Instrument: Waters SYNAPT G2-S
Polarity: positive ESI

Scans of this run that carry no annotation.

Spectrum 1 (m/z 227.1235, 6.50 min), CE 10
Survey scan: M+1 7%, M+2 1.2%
{"Mz": [195.1003,217.8400,227.1201,212.8490,117.9330,118.9272],
 "i": [100,66,55,29,26,24]}

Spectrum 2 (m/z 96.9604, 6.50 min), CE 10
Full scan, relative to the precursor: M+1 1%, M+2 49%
{"Mz": [68.1864,74.6054,91.2416,65.1728,65.3773,69.9335,78.1845,63.1576,67.4108,86.4983],
 "i": [100,97,97,91,91,91,91,85,85,85]}

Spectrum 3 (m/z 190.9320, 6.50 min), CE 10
{"Mz": [157.0686,67.4647,54.6493,68.5659,87.2502,93.0765,111.7164,164.3615],
 "i": [100,16,13,10,10,10,10,10]}

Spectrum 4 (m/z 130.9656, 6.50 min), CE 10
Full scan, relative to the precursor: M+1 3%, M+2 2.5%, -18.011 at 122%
{"Mz": [81.1693,81.2057],
 "i": [100,5]}

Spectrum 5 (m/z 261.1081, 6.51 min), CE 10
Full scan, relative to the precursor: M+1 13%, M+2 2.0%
{"Mz": [261.1095,116.9109,63.9786,151.9184,258.2299],
 "i": [100,14,11,10,10]}

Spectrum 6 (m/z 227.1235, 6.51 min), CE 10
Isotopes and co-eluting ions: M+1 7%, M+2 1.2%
{"Mz": [227.1225,157.8956,148.9066,71.3423,60.8753,195.6863,58.7243,85.6943,125.6621,182.2742],
 "i": [100,36,27,26,24,24,22,22,22,22]}

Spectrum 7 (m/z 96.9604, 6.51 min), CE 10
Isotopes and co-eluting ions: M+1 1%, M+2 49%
{"Mz": [73.2575,62.6048],
 "i": [100,67]}

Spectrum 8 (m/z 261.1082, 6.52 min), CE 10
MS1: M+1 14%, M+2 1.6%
{"Mz": [261.1078,133.9120,150.0445,139.0716,180.1796,249.7894,239.7907,79.0550,197.0473,215.9208],
 "i": [100,44,41,32,32,29,25,20,19,19]}

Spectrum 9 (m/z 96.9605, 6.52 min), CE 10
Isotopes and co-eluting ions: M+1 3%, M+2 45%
{"Mz": [92.6848,61.2787,67.4288,90.6854,79.1317],
 "i": [100,13,12,12,11]}

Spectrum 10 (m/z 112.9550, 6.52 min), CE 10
{"Mz": [56.7178,53.6555,77.3215,95.1678,77.4100],
 "i": [100,88,67,62,61]}

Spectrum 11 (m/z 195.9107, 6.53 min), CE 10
{"Mz": [96.9607,123.1132,55.9347,117.9354,137.0612,114.8445],
 "i": [100,88,72,72,68,56]}

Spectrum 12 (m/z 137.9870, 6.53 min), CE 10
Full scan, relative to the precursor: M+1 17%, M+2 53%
{"Mz": [111.2840,134.6427,51.8693,89.2052,64.0683,127.3212],
 "i": [100,100,94,94,88,88]}
